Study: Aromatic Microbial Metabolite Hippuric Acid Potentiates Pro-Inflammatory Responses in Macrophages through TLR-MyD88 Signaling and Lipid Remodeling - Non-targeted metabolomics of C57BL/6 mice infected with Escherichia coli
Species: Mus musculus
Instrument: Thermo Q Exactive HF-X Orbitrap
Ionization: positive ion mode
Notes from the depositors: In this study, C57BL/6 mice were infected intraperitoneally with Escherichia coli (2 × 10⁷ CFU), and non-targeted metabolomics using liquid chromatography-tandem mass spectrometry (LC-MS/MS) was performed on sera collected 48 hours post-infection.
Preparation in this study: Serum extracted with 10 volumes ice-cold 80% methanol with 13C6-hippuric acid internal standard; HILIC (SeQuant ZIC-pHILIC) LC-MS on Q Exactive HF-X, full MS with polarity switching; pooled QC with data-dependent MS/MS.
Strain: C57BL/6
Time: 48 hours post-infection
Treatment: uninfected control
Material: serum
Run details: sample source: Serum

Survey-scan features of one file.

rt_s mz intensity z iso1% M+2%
810 156.0771 8.5e7 1 7 1
810 130.0865 3.6e7 - - -
810 165.0884 1.4e7 - - -
810 104.0709 1.3e7 - - -
810 194.0849 8.1e6 - - -
811 212.0955 1.0e8 - - -
811 177.1025 9.9e6 - - -
812 110.0715 1.4e7 - - -
813 84.0810 2.5e7 1 6 -
814 130.0866 5.5e7 1 6 -
815 147.1131 1.9e8 1 7 1
815 160.0760 4.3e7 - - -
815 177.1026 1.8e7 - - -
817 84.0810 2.6e7 1 5 -
818 130.0866 4.4e7 - - -
819 147.1131 1.9e8 - - -
819 156.0771 8.5e7 - - -
819 165.0884 1.4e7 - - -
820 110.0716 1.4e7 - - -
826 177.1026 2.6e7 1 11 -
828 160.0760 6.4e7 1 11 -
828 176.9717 4.9e7 - - -
828 104.0708 1.1e7 - - -
830 175.1194 2.5e7 - - -
830 135.1019 9.1e6 - - -
839 176.1228 1.9e7 - - -
844 175.1193 3.7e8 1 7 -
844 194.0850 7.4e6 - - -
845 185.1276 2.8e7 - - -
849 160.0760 3.4e7 - - -
856 104.0709 1.0e7 - - -
859 104.0709 1.1e7 - - -
859 135.1019 8.7e6 - - -
865 135.1019 8.7e6 - - -
866 352.9356 1.6e7 - - -
869 176.9717 4.7e7 - - -
870 104.0709 1.1e7 - - -
872 156.0771 3.1e7 - - -
874 176.9716 4.8e7 - - -
886 193.9983 2.3e7 - - -
